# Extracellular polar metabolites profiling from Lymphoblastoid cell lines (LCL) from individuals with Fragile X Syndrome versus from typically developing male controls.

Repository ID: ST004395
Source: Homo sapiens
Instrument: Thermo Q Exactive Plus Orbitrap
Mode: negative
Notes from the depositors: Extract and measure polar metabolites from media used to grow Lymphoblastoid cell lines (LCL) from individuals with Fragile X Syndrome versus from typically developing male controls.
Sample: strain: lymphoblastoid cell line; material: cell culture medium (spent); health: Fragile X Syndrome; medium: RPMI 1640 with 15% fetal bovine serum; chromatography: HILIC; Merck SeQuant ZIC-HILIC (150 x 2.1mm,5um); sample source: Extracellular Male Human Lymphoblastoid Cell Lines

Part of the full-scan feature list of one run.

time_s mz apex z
447 174.838 1.7e5 -
447 368.125 1.6e5 -
447 238.961 1.2e5 -
447 300.040 1.0e5 -
447 360.011 7.6e4 -
447 346.930 5.7e4 -
447 473.095 5.6e4 -
447 366.969 5.4e4 -
447 330.862 4.8e4 -
447 328.169 4.7e4 -
449 146.862 3.9e5 -
449 134.864 2.8e5 -
449 182.856 2.7e5 -
449 260.998 2.4e5 -
449 134.882 2.2e5 -
449 184.822 2.0e5 -
449 160.841 2.0e5 -
449 136.862 1.6e5 -
449 220.101 1.5e5 -
449 195.010 1.1e5 -
449 176.836 1.0e5 -
449 293.055 8.7e4 -
449 211.028 8.5e4 -
449 268.902 8.3e4 -
449 97.930 6.6e4 -
449 103.039 5.7e4 -
449 288.993 5.5e4 -
449 332.860 5.4e4 -
449 261.135 4.7e4 -
449 234.872 4.6e4 -
449 418.113 4.3e4 -
449 262.996 2.3e5 -
449 312.909 6.0e4 1
450 193.013 3.5e5 -
450 210.931 2.3e5 -
450 140.871 1.7e5 -
450 179.856 1.4e5 -
450 325.095 7.2e4 -
450 89.050 7.2e4 -
450 144.066 6.3e4 -
